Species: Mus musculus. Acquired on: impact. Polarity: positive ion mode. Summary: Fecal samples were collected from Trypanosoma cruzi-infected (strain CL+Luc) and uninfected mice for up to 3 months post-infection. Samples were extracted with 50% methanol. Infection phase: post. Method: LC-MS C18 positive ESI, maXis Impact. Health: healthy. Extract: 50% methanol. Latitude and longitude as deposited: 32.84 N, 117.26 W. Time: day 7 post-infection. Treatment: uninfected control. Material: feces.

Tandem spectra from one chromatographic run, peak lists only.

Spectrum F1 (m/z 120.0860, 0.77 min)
mz | 77.045 | 78.052 | 91.060 | 92.061 | 93.079 | 95.055 | 102.051 | 103.060 | 104.062 | 105.050 | 106.055 | 118.070 | 120.086
relative abundance | 276 | 23 | 426 | 43 | 28 | 230 | 76 | 999 | 78 | 612 | 47 | 101 | 172

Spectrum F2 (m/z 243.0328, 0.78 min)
mz | 84.051 | 84.087 | 86.101 | 106.071 | 116.055 | 116.076 | 120.085 | 130.092 | 133.056 | 134.065 | 136.080 | 144.051 | 162.060 | 163.063 | 172.010 | 185.048 | 188.039 | 189.015 | 190.021 | 200.004 | 207.025 | 208.033 | 218.017 | 219.996 | 226.041 | 236.027 | 238.004 | 241.160
relative abundance | 56 | 133 | 32 | 34 | 83 | 55 | 111 | 37 | 51 | 222 | 30 | 77 | 999 | 56 | 88 | 53 | 46 | 66 | 144 | 42 | 42 | 230 | 78 | 44 | 118 | 123 | 53 | 108

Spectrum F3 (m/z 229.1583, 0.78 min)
mz | 70.071 | 84.050 | 84.087 | 86.103 | 96.086 | 98.066 | 98.982 | 100.081 | 110.076 | 114.060 | 114.097 | 116.075 | 125.076 | 129.106 | 130.090 | 142.091 | 143.094 | 147.117 | 158.097 | 162.060 | 163.039 | 166.059 | 175.126 | 196.069 | 202.047 | 209.095 | 229.158
relative abundance | 157 | 64 | 343 | 69 | 66 | 55 | 59 | 131 | 64 | 76 | 84 | 53 | 51 | 70 | 154 | 999 | 46 | 82 | 62 | 102 | 44 | 45 | 56 | 61 | 48 | 46 | 714

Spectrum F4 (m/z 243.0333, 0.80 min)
mz | 72.088 | 84.052 | 84.087 | 109.029 | 110.076 | 116.055 | 120.085 | 133.057 | 134.064 | 144.050 | 162.059 | 163.064 | 172.012 | 175.124 | 185.046 | 188.038 | 189.013 | 190.022 | 199.044 | 200.006 | 208.034 | 209.036 | 218.017 | 219.995 | 226.042 | 236.027 | 238.006 | 241.158
relative abundance | 33 | 32 | 67 | 40 | 49 | 94 | 111 | 41 | 233 | 137 | 999 | 97 | 79 | 37 | 39 | 44 | 47 | 213 | 45 | 51 | 216 | 31 | 80 | 48 | 146 | 117 | 76 | 52

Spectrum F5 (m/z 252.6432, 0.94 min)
mz | 70.073 | 84.050 | 84.087 | 86.102 | 110.072 | 120.087 | 129.108 | 130.071 | 130.092 | 136.080 | 137.050 | 138.059 | 147.120 | 149.074 | 157.066 | 158.933 | 161.076 | 175.123 | 176.043 | 176.074 | 194.052 | 195.116 | 196.070 | 198.932 | 208.029 | 216.946 | 234.955 | 238.006
relative abundance | 56 | 194 | 245 | 119 | 52 | 131 | 61 | 65 | 133 | 111 | 999 | 66 | 69 | 117 | 56 | 52 | 55 | 111 | 148 | 101 | 57 | 90 | 103 | 81 | 57 | 148 | 524 | 93

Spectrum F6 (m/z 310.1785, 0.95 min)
mz | 70.070 | 84.086 | 110.078 | 116.077 | 120.088 | 122.076 | 123.051 | 126.060 | 129.108 | 136.080 | 146.067 | 147.047 | 147.118 | 150.062 | 162.061 | 165.058 | 166.091 | 175.099 | 179.040 | 195.117 | 201.986 | 213.128 | 219.995 | 221.000 | 238.007 | 239.010 | 256.015 | 310.179
relative abundance | 88 | 119 | 82 | 134 | 190 | 72 | 167 | 80 | 66 | 338 | 210 | 90 | 65 | 164 | 78 | 153 | 107 | 62 | 61 | 60 | 164 | 407 | 639 | 114 | 999 | 134 | 561 | 101

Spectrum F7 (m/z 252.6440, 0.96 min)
mz | 70.073 | 84.051 | 84.087 | 84.964 | 86.098 | 110.078 | 120.085 | 121.089 | 130.092 | 136.077 | 137.050 | 144.052 | 147.115 | 149.064 | 162.059 | 175.125 | 176.045 | 178.058 | 181.064 | 193.070 | 194.055 | 195.122 | 198.934 | 204.035 | 208.033 | 216.944 | 234.955 | 235.955
relative abundance | 87 | 146 | 69 | 76 | 60 | 119 | 75 | 54 | 100 | 72 | 698 | 56 | 75 | 62 | 74 | 68 | 84 | 106 | 55 | 89 | 134 | 70 | 142 | 60 | 62 | 256 | 999 | 75

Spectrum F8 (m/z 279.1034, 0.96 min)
mz | 72.087 | 84.051 | 84.087 | 103.060 | 104.058 | 107.055 | 110.076 | 120.086 | 130.072 | 132.054 | 133.037 | 136.082 | 146.065 | 151.127 | 162.061 | 203.941 | 206.125 | 213.929 | 232.112 | 234.956 | 235.185 | 235.953 | 236.189
relative abundance | 57 | 117 | 134 | 182 | 47 | 108 | 56 | 999 | 55 | 63 | 103 | 102 | 49 | 74 | 59 | 43 | 74 | 54 | 78 | 44 | 163 | 54 | 43

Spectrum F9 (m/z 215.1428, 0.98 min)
mz | 70.073 | 72.088 | 84.087 | 84.966 | 86.101 | 110.079 | 116.075 | 117.078 | 125.076 | 130.093 | 174.989
relative abundance | 240 | 453 | 146 | 308 | 76 | 64 | 999 | 64 | 75 | 51 | 90

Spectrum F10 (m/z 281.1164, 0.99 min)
mz | 70.070 | 84.052 | 84.088 | 86.102 | 103.059 | 104.064 | 115.056 | 120.086 | 121.091 | 129.107 | 130.090 | 134.100 | 136.081 | 144.084 | 146.064 | 150.065 | 151.125 | 152.068 | 162.057 | 162.098 | 165.058 | 166.077 | 178.093 | 188.075 | 206.091 | 235.187 | 263.909 | 279.097
relative abundance | 46 | 55 | 76 | 30 | 116 | 29 | 28 | 999 | 48 | 50 | 42 | 37 | 86 | 33 | 108 | 32 | 54 | 26 | 26 | 28 | 45 | 41 | 32 | 40 | 27 | 92 | 43 | 29

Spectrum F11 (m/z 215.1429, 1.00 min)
mz | 70.072 | 72.087 | 84.051 | 84.088 | 84.966 | 86.105 | 116.076 | 122.974 | 125.076 | 130.091 | 147.002 | 156.976 | 158.932 | 175.127 | 189.009 | 198.933
relative abundance | 384 | 503 | 84 | 107 | 293 | 46 | 999 | 49 | 110 | 60 | 45 | 47 | 75 | 53 | 45 | 55

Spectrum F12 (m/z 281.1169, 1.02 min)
mz | 70.073 | 84.087 | 84.965 | 91.059 | 93.075 | 103.059 | 104.061 | 110.078 | 120.086 | 121.087 | 130.091 | 136.080 | 137.051 | 144.085 | 146.065 | 147.118 | 151.128 | 155.086 | 156.086 | 158.091 | 162.062 | 166.077 | 177.058 | 178.102 | 188.072 | 235.184 | 236.190 | 263.912
relative abundance | 55 | 124 | 35 | 36 | 36 | 123 | 39 | 56 | 999 | 46 | 61 | 86 | 41 | 38 | 148 | 34 | 96 | 44 | 38 | 39 | 51 | 49 | 35 | 43 | 35 | 106 | 41 | 37

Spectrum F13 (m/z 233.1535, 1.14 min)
mz | 74.067 | 84.086 | 84.965 | 86.103 | 110.076 | 120.085 | 130.090 | 132.107 | 142.127 | 186.937 | 187.148 | 198.936 | 199.927 | 216.945 | 231.174
relative abundance | 878 | 328 | 189 | 671 | 200 | 157 | 146 | 303 | 137 | 189 | 148 | 419 | 139 | 999 | 166

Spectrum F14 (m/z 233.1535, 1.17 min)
mz | 74.067 | 84.051 | 84.086 | 84.965 | 86.102 | 120.086 | 129.107 | 130.090 | 132.108 | 142.126 | 143.130 | 147.120 | 151.092 | 168.933 | 174.991 | 180.924 | 187.145 | 198.937 | 216.945
relative abundance | 999 | 96 | 200 | 90 | 601 | 95 | 97 | 95 | 345 | 126 | 103 | 96 | 141 | 102 | 114 | 106 | 186 | 587 | 416

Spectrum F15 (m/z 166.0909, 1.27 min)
mz | 77.045 | 79.060 | 84.966 | 91.060 | 93.076 | 95.055 | 102.976 | 103.060 | 104.065 | 105.049 | 116.056 | 117.063 | 118.071 | 120.086 | 121.090 | 128.054 | 133.983 | 142.988 | 145.058
relative abundance | 42 | 37 | 140 | 80 | 66 | 37 | 38 | 623 | 50 | 100 | 30 | 63 | 22 | 999 | 65 | 31 | 20 | 32 | 27

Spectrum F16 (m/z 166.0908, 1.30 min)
mz | 77.045 | 79.061 | 84.966 | 91.059 | 93.076 | 95.053 | 102.974 | 103.060 | 104.062 | 105.051 | 107.054 | 116.055 | 117.062 | 120.086 | 121.091 | 124.979 | 128.054 | 133.986 | 145.058 | 146.063
relative abundance | 29 | 40 | 181 | 53 | 73 | 22 | 32 | 599 | 35 | 82 | 28 | 44 | 72 | 999 | 71 | 27 | 53 | 41 | 31 | 49

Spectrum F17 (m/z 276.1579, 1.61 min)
mz | 84.963 | 86.103 | 107.058 | 117.072 | 120.086 | 132.107 | 134.062 | 143.122 | 159.098 | 174.989 | 175.129 | 189.127 | 198.936 | 212.922 | 213.926 | 215.030 | 216.943 | 234.955 | 235.954 | 236.955 | 248.949 | 252.965 | 253.965 | 254.029 | 254.961
relative abundance | 40 | 146 | 35 | 35 | 34 | 121 | 37 | 120 | 39 | 33 | 42 | 57 | 162 | 33 | 45 | 37 | 258 | 999 | 142 | 67 | 42 | 273 | 37 | 34 | 47

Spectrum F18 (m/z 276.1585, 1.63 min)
mz | 86.102 | 107.055 | 117.069 | 129.108 | 130.091 | 132.106 | 134.949 | 143.124 | 146.011 | 156.085 | 189.126 | 194.920 | 198.935 | 216.944 | 230.933 | 234.956 | 235.954 | 236.020 | 236.954 | 252.965 | 254.966
relative abundance | 141 | 46 | 84 | 38 | 40 | 222 | 48 | 119 | 43 | 49 | 44 | 45 | 99 | 227 | 65 | 999 | 125 | 46 | 120 | 237 | 60

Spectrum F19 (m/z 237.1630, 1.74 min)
mz | 72.089 | 84.966 | 86.103 | 107.055 | 108.056 | 120.086 | 121.068 | 147.116 | 169.938 | 174.990 | 183.917 | 185.931 | 186.942 | 198.935 | 199.932 | 201.926 | 203.943 | 216.942 | 220.136 | 234.956
relative abundance | 123 | 62 | 87 | 558 | 53 | 51 | 69 | 47 | 87 | 69 | 145 | 85 | 59 | 139 | 54 | 109 | 88 | 192 | 81 | 999

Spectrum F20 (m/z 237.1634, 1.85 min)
mz | 72.086 | 84.088 | 107.055 | 132.053 | 149.066 | 159.095 | 168.928 | 168.981 | 174.991 | 183.915 | 184.972 | 198.935 | 199.934 | 200.932 | 216.943 | 220.136 | 234.955
relative abundance | 76 | 98 | 852 | 64 | 90 | 54 | 64 | 72 | 53 | 122 | 50 | 227 | 53 | 71 | 413 | 237 | 999

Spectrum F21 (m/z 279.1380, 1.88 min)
mz | 70.071 | 72.089 | 84.087 | 91.060 | 107.055 | 116.076 | 119.053 | 123.086 | 130.088 | 136.045 | 136.080 | 137.084 | 146.068 | 188.981 | 218.943 | 230.934 | 234.956 | 235.953 | 236.951 | 248.945 | 253.966 | 254.961
relative abundance | 77 | 49 | 105 | 162 | 57 | 293 | 133 | 57 | 61 | 59 | 999 | 80 | 67 | 49 | 70 | 69 | 132 | 138 | 136 | 50 | 60 | 54

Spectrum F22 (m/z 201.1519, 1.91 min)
mz | 86.102 | 91.060 | 106.996 | 115.060 | 116.073 | 117.067 | 118.070 | 130.071 | 132.085 | 138.968 | 140.963 | 142.070 | 143.079 | 144.086 | 146.066 | 155.064 | 156.979 | 158.975 | 159.096 | 168.970 | 170.064 | 174.990 | 175.123 | 176.983 | 184.975 | 188.074 | 194.995 | 195.051
relative abundance | 91 | 107 | 62 | 238 | 56 | 102 | 999 | 130 | 233 | 88 | 116 | 125 | 363 | 282 | 550 | 82 | 93 | 220 | 120 | 72 | 163 | 158 | 76 | 321 | 200 | 83 | 166 | 76

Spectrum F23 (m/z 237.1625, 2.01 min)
mz | 70.071 | 107.056 | 120.087 | 121.070 | 147.117 | 167.918 | 169.939 | 183.916 | 184.973 | 185.932 | 198.935 | 203.944 | 216.944 | 217.946 | 218.940 | 220.139 | 234.956
relative abundance | 62 | 197 | 107 | 49 | 69 | 50 | 94 | 89 | 47 | 73 | 205 | 62 | 271 | 52 | 76 | 88 | 999

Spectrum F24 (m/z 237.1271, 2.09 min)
mz | 84.086 | 107.054 | 110.077 | 115.061 | 120.085 | 130.076 | 144.087 | 147.054 | 168.931 | 169.935 | 174.994 | 183.914 | 186.943 | 195.913 | 198.935 | 199.933 | 201.928 | 203.944 | 216.916 | 216.945 | 217.948 | 234.955
relative abundance | 77 | 92 | 68 | 44 | 206 | 47 | 46 | 47 | 42 | 74 | 63 | 42 | 89 | 43 | 260 | 48 | 55 | 42 | 53 | 258 | 50 | 999

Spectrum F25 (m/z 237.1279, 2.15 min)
mz | 84.087 | 86.101 | 98.982 | 107.056 | 110.074 | 120.086 | 130.093 | 147.116 | 167.924 | 169.936 | 174.986 | 183.914 | 184.974 | 185.935 | 198.935 | 203.940 | 213.930 | 216.947 | 218.941 | 234.956
relative abundance | 87 | 105 | 61 | 62 | 70 | 298 | 75 | 62 | 75 | 59 | 60 | 72 | 60 | 70 | 155 | 109 | 97 | 252 | 85 | 999

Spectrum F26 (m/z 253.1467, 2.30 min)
mz | 70.072 | 84.087 | 86.101 | 91.061 | 103.059 | 110.075 | 120.086 | 129.109 | 130.073 | 130.091 | 134.099 | 134.985 | 136.081 | 137.064 | 146.100 | 147.118 | 148.118 | 158.096 | 158.932 | 174.990 | 175.125 | 181.104 | 198.934 | 216.945 | 234.956 | 235.953 | 236.134 | 251.180
relative abundance | 145 | 133 | 58 | 54 | 74 | 80 | 309 | 48 | 56 | 101 | 38 | 36 | 139 | 57 | 43 | 38 | 47 | 43 | 45 | 43 | 62 | 37 | 132 | 245 | 999 | 79 | 52 | 49

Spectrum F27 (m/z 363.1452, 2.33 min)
mz | 84.084 | 86.043 | 86.103 | 110.075 | 124.084 | 130.050 | 136.081 | 141.107 | 150.064 | 152.073 | 176.074 | 176.127 | 187.079 | 205.099 | 219.077 | 232.114 | 260.107 | 278.116 | 279.118 | 280.121 | 304.097 | 305.099 | 338.911
relative abundance | 48 | 158 | 140 | 85 | 55 | 51 | 83 | 54 | 70 | 72 | 52 | 53 | 50 | 55 | 58 | 64 | 287 | 289 | 113 | 48 | 999 | 160 | 55

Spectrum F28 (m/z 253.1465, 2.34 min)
mz | 70.073 | 84.087 | 86.103 | 91.062 | 103.059 | 110.075 | 116.077 | 119.054 | 120.085 | 121.086 | 129.108 | 130.071 | 130.092 | 136.081 | 137.064 | 147.117 | 148.114 | 156.980 | 159.094 | 170.062 | 174.991 | 175.125 | 198.934 | 216.944 | 234.954 | 235.954 | 236.952 | 244.169
relative abundance | 63 | 195 | 98 | 62 | 86 | 58 | 39 | 43 | 508 | 42 | 53 | 65 | 160 | 107 | 102 | 57 | 73 | 50 | 47 | 67 | 56 | 64 | 82 | 184 | 999 | 63 | 69 | 88

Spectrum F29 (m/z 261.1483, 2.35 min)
mz | 84.051 | 84.086 | 86.102 | 91.058 | 102.061 | 110.076 | 114.062 | 118.071 | 120.057 | 120.087 | 129.108 | 130.055 | 130.091 | 132.107 | 136.079 | 143.123 | 146.065 | 147.117 | 170.122 | 188.075 | 189.129 | 197.136 | 198.117 | 198.931 | 216.944 | 234.954 | 236.952 | 244.123
relative abundance | 713 | 63 | 999 | 49 | 63 | 62 | 46 | 62 | 41 | 155 | 61 | 271 | 134 | 424 | 68 | 122 | 143 | 74 | 143 | 41 | 98 | 55 | 227 | 38 | 37 | 96 | 48 | 88

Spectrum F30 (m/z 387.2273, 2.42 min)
mz | 70.071 | 84.051 | 84.088 | 86.104 | 102.060 | 110.077 | 116.075 | 129.070 | 130.089 | 138.060 | 141.071 | 143.122 | 147.120 | 155.088 | 171.120 | 173.095 | 175.123 | 187.077 | 187.111 | 197.133 | 199.114 | 213.093 | 215.144 | 217.122 | 218.122 | 252.075 | 253.078 | 385.218
relative abundance | 209 | 96 | 65 | 50 | 44 | 113 | 43 | 52 | 44 | 64 | 100 | 210 | 55 | 44 | 61 | 50 | 61 | 51 | 61 | 90 | 61 | 52 | 179 | 999 | 48 | 102 | 49 | 47

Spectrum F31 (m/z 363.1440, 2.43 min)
mz | 86.041 | 86.104 | 110.076 | 111.060 | 113.075 | 129.106 | 136.082 | 141.074 | 144.087 | 148.045 | 150.059 | 167.111 | 176.074 | 205.103 | 219.079 | 223.157 | 231.081 | 232.113 | 233.097 | 260.108 | 261.110 | 276.102 | 278.117 | 279.121 | 304.096 | 305.098
relative abundance | 135 | 28 | 54 | 31 | 38 | 26 | 36 | 28 | 31 | 21 | 29 | 29 | 24 | 39 | 23 | 22 | 28 | 61 | 31 | 322 | 33 | 41 | 348 | 45 | 999 | 154

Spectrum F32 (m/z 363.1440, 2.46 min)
mz | 70.073 | 84.087 | 86.041 | 86.102 | 110.077 | 111.062 | 113.077 | 116.077 | 120.087 | 129.109 | 130.091 | 132.085 | 147.117 | 150.059 | 156.082 | 159.095 | 167.110 | 176.076 | 181.055 | 185.102 | 187.150 | 232.112 | 260.107 | 261.116 | 276.098 | 278.116 | 304.096 | 305.099
relative abundance | 47 | 89 | 111 | 49 | 97 | 37 | 46 | 34 | 51 | 36 | 58 | 35 | 49 | 78 | 33 | 32 | 72 | 46 | 33 | 34 | 34 | 70 | 341 | 50 | 35 | 423 | 999 | 119

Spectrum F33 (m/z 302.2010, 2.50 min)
mz | 72.086 | 74.067 | 84.088 | 85.033 | 86.102 | 100.082 | 102.097 | 110.076 | 123.122 | 125.064 | 127.093 | 129.107 | 130.092 | 132.108 | 133.082 | 136.079 | 143.075 | 144.107 | 145.102 | 146.086 | 147.117 | 175.124 | 181.062 | 197.133 | 203.144 | 213.124 | 244.031 | 302.199
relative abundance | 109 | 155 | 348 | 173 | 384 | 627 | 999 | 166 | 529 | 432 | 105 | 227 | 231 | 147 | 106 | 119 | 137 | 103 | 278 | 170 | 194 | 110 | 103 | 114 | 137 | 103 | 106 | 231

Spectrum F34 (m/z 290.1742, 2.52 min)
mz | 70.072 | 74.066 | 84.052 | 84.088 | 86.103 | 87.106 | 107.056 | 110.078 | 113.075 | 118.073 | 120.084 | 130.069 | 131.087 | 132.107 | 133.108 | 136.081 | 137.066 | 143.123 | 144.069 | 156.080 | 158.094 | 159.083 | 162.060 | 171.118 | 175.123 | 185.109 | 189.128 | 271.111
relative abundance | 109 | 406 | 156 | 253 | 677 | 72 | 66 | 77 | 142 | 84 | 112 | 144 | 551 | 999 | 99 | 71 | 86 | 697 | 82 | 73 | 87 | 140 | 84 | 66 | 166 | 73 | 539 | 70

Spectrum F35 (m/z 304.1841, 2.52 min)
mz | 69.077 | 74.066 | 84.086 | 85.035 | 86.103 | 97.070 | 100.081 | 102.097 | 110.076 | 115.080 | 125.065 | 129.106 | 130.092 | 132.107 | 136.081 | 137.113 | 143.076 | 144.106 | 145.103 | 146.087 | 147.117 | 156.083 | 169.137 | 187.150 | 215.143 | 227.096 | 244.031 | 264.211
relative abundance | 89 | 104 | 169 | 462 | 202 | 156 | 999 | 332 | 191 | 182 | 712 | 96 | 127 | 209 | 166 | 196 | 296 | 139 | 399 | 299 | 108 | 95 | 105 | 92 | 89 | 172 | 93 | 159

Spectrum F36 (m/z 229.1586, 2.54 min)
mz | 69.077 | 70.072 | 71.076 | 72.088 | 84.088 | 86.103 | 87.105 | 110.077 | 116.076 | 117.079 | 130.092
relative abundance | 51 | 310 | 22 | 124 | 56 | 602 | 30 | 32 | 999 | 52 | 32

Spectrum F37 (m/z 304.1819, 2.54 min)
mz | 74.066 | 82.072 | 84.086 | 85.034 | 86.102 | 97.071 | 100.082 | 101.081 | 102.097 | 110.076 | 115.082 | 119.053 | 125.064 | 130.089 | 132.107 | 136.081 | 137.113 | 143.075 | 144.108 | 145.102 | 146.086 | 156.080 | 173.096 | 227.096 | 244.032 | 245.105 | 264.211 | 304.178
relative abundance | 206 | 102 | 222 | 630 | 320 | 215 | 808 | 131 | 155 | 179 | 266 | 100 | 999 | 196 | 280 | 273 | 299 | 391 | 239 | 432 | 254 | 115 | 94 | 288 | 90 | 125 | 170 | 617

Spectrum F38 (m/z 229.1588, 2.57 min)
mz | 69.077 | 70.072 | 72.087 | 84.087 | 86.102 | 110.076 | 116.076 | 117.079
relative abundance | 27 | 326 | 162 | 43 | 555 | 21 | 999 | 44

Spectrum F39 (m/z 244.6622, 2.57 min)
mz | 70.073 | 72.088 | 84.051 | 84.087 | 86.103 | 102.059 | 110.076 | 116.078 | 118.068 | 120.086 | 129.074 | 129.108 | 130.091 | 137.066 | 138.095 | 141.071 | 147.117 | 151.050 | 152.112 | 156.087 | 158.066 | 170.121 | 175.124 | 182.069 | 197.132 | 201.131 | 215.142 | 228.075
relative abundance | 114 | 417 | 238 | 999 | 571 | 174 | 189 | 56 | 61 | 82 | 61 | 189 | 688 | 70 | 68 | 77 | 224 | 112 | 81 | 223 | 68 | 148 | 106 | 246 | 192 | 68 | 152 | 77

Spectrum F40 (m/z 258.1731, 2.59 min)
mz | 69.077 | 70.072 | 72.087 | 83.067 | 84.050 | 84.088 | 86.103 | 101.077 | 110.077 | 110.102 | 112.093 | 115.094 | 116.076 | 129.070 | 130.100 | 138.096 | 142.103 | 155.123 | 156.082 | 158.097 | 170.065 | 175.124 | 182.134 | 183.118 | 184.120 | 200.144 | 215.144 | 234.956
relative abundance | 72 | 255 | 242 | 131 | 576 | 102 | 876 | 139 | 200 | 52 | 127 | 48 | 264 | 69 | 149 | 605 | 130 | 233 | 136 | 475 | 97 | 606 | 351 | 999 | 81 | 240 | 54 | 93

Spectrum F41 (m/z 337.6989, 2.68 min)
mz | 70.072 | 72.087 | 84.051 | 84.087 | 110.076 | 116.075 | 120.085 | 123.050 | 129.107 | 130.091 | 136.082 | 140.077 | 143.123 | 147.116 | 156.083 | 157.101 | 158.096 | 165.060 | 171.117 | 175.124 | 182.086 | 183.091 | 183.117 | 193.101 | 201.126 | 203.107 | 239.105 | 257.167
relative abundance | 134 | 236 | 269 | 232 | 272 | 203 | 104 | 105 | 163 | 135 | 999 | 120 | 288 | 102 | 117 | 105 | 235 | 301 | 120 | 416 | 525 | 106 | 105 | 315 | 267 | 220 | 140 | 130

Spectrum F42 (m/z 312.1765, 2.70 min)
mz | 72.088 | 84.052 | 84.087 | 86.103 | 96.087 | 107.052 | 110.077 | 116.077 | 127.091 | 129.109 | 130.056 | 130.093 | 136.081 | 137.084 | 140.076 | 141.108 | 142.092 | 147.117 | 152.074 | 156.082 | 165.057 | 167.074 | 169.138 | 187.113 | 209.036 | 221.107 | 267.112 | 310.181
relative abundance | 208 | 112 | 532 | 161 | 79 | 105 | 442 | 76 | 159 | 214 | 74 | 510 | 999 | 78 | 103 | 92 | 276 | 314 | 78 | 218 | 99 | 95 | 81 | 468 | 74 | 92 | 82 | 155

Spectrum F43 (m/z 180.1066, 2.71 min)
mz | 70.986 | 91.059 | 95.054 | 103.060 | 104.055 | 105.049 | 107.044 | 120.086 | 121.070 | 121.090 | 122.070 | 132.049 | 136.079 | 160.044 | 174.988 | 178.057
relative abundance | 22 | 62 | 26 | 408 | 119 | 33 | 64 | 999 | 68 | 51 | 20 | 58 | 23 | 55 | 52 | 21

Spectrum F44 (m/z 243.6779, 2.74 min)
mz | 72.088 | 84.088 | 86.102 | 116.055 | 116.076 | 130.102 | 133.057 | 134.064 | 144.049 | 158.097 | 162.060 | 163.061 | 174.029 | 175.123 | 184.012 | 185.168 | 188.039 | 190.021 | 192.037 | 200.006 | 202.020 | 208.032 | 210.048 | 218.015 | 220.031 | 228.056 | 236.027 | 238.043
relative abundance | 105 | 118 | 146 | 105 | 78 | 49 | 48 | 90 | 149 | 83 | 999 | 54 | 88 | 227 | 45 | 53 | 48 | 61 | 124 | 59 | 207 | 84 | 205 | 89 | 294 | 100 | 148 | 282

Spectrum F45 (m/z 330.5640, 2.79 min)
mz | 134.065 | 144.049 | 162.060 | 163.063 | 174.028 | 190.054 | 192.038 | 202.022 | 208.065 | 210.048 | 218.017 | 220.033 | 228.058 | 236.028 | 238.042 | 246.012 | 254.038 | 256.053 | 264.022 | 282.032 | 283.036 | 300.042
relative abundance | 35 | 43 | 999 | 93 | 23 | 48 | 53 | 80 | 44 | 81 | 21 | 94 | 43 | 34 | 129 | 77 | 59 | 106 | 181 | 342 | 38 | 42

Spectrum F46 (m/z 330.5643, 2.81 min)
mz | 134.065 | 144.050 | 162.060 | 163.063 | 174.027 | 190.054 | 192.037 | 202.022 | 208.064 | 210.048 | 218.016 | 220.032 | 228.058 | 229.160 | 236.028 | 238.042 | 246.011 | 254.036 | 256.053 | 264.022 | 282.032 | 283.036 | 300.042
relative abundance | 41 | 51 | 999 | 91 | 22 | 56 | 53 | 92 | 41 | 74 | 22 | 103 | 43 | 20 | 37 | 123 | 82 | 63 | 121 | 184 | 352 | 35 | 47

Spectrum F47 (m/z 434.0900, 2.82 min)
mz | 162.060 | 163.063 | 190.054 | 208.065 | 220.033 | 230.046 | 231.049 | 238.043 | 246.011 | 256.054 | 264.022 | 282.032 | 283.034 | 300.042
relative abundance | 641 | 67 | 117 | 156 | 24 | 999 | 53 | 26 | 71 | 43 | 153 | 337 | 51 | 54

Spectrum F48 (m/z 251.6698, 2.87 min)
mz | 70.072 | 84.051 | 84.087 | 86.103 | 102.062 | 107.054 | 110.077 | 120.085 | 122.041 | 130.072 | 130.091 | 137.064 | 138.068 | 146.064 | 147.117 | 159.093 | 162.059 | 174.028 | 179.076 | 189.144 | 190.130 | 197.132 | 202.021 | 207.079 | 210.048 | 217.136 | 238.042 | 249.164
relative abundance | 64 | 89 | 336 | 447 | 62 | 65 | 151 | 183 | 90 | 71 | 328 | 999 | 67 | 69 | 46 | 56 | 143 | 55 | 83 | 59 | 65 | 94 | 47 | 50 | 60 | 86 | 65 | 165

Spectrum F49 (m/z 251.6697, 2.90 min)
mz | 70.073 | 84.051 | 84.086 | 86.103 | 103.061 | 110.077 | 120.087 | 122.041 | 129.107 | 130.071 | 130.091 | 132.088 | 137.064 | 138.069 | 147.101 | 147.117 | 148.118 | 158.098 | 159.100 | 162.060 | 163.076 | 175.124 | 179.052 | 179.077 | 215.143 | 217.137 | 234.955 | 249.163
relative abundance | 71 | 114 | 255 | 327 | 53 | 71 | 51 | 54 | 69 | 65 | 144 | 50 | 999 | 58 | 63 | 77 | 46 | 83 | 36 | 75 | 37 | 167 | 35 | 70 | 65 | 61 | 35 | 240

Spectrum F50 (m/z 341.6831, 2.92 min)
mz | 70.073 | 84.088 | 86.103 | 102.061 | 110.077 | 116.076 | 120.087 | 129.108 | 130.092 | 136.083 | 137.065 | 147.061 | 156.081 | 162.060 | 163.064 | 176.059 | 183.117 | 200.144 | 201.126 | 207.093 | 221.107 | 249.103 | 252.115 | 253.098 | 267.112 | 295.098 | 306.123 | 324.132
relative abundance | 73 | 105 | 273 | 66 | 999 | 91 | 66 | 121 | 81 | 115 | 77 | 166 | 145 | 660 | 96 | 99 | 65 | 71 | 80 | 69 | 138 | 88 | 100 | 71 | 112 | 118 | 122 | 105

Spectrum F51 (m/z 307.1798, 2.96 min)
mz | 70.072 | 84.051 | 84.087 | 86.102 | 110.076 | 112.093 | 120.085 | 128.075 | 130.069 | 130.093 | 136.081 | 136.118 | 137.065 | 137.114 | 146.032 | 146.064 | 156.084 | 170.101 | 175.125 | 176.084 | 201.128 | 203.038 | 221.049 | 221.108 | 221.168 | 264.213 | 305.158 | 307.181
relative abundance | 999 | 70 | 158 | 198 | 335 | 917 | 97 | 124 | 155 | 66 | 72 | 104 | 342 | 92 | 145 | 93 | 78 | 349 | 124 | 70 | 82 | 113 | 119 | 123 | 77 | 122 | 84 | 185
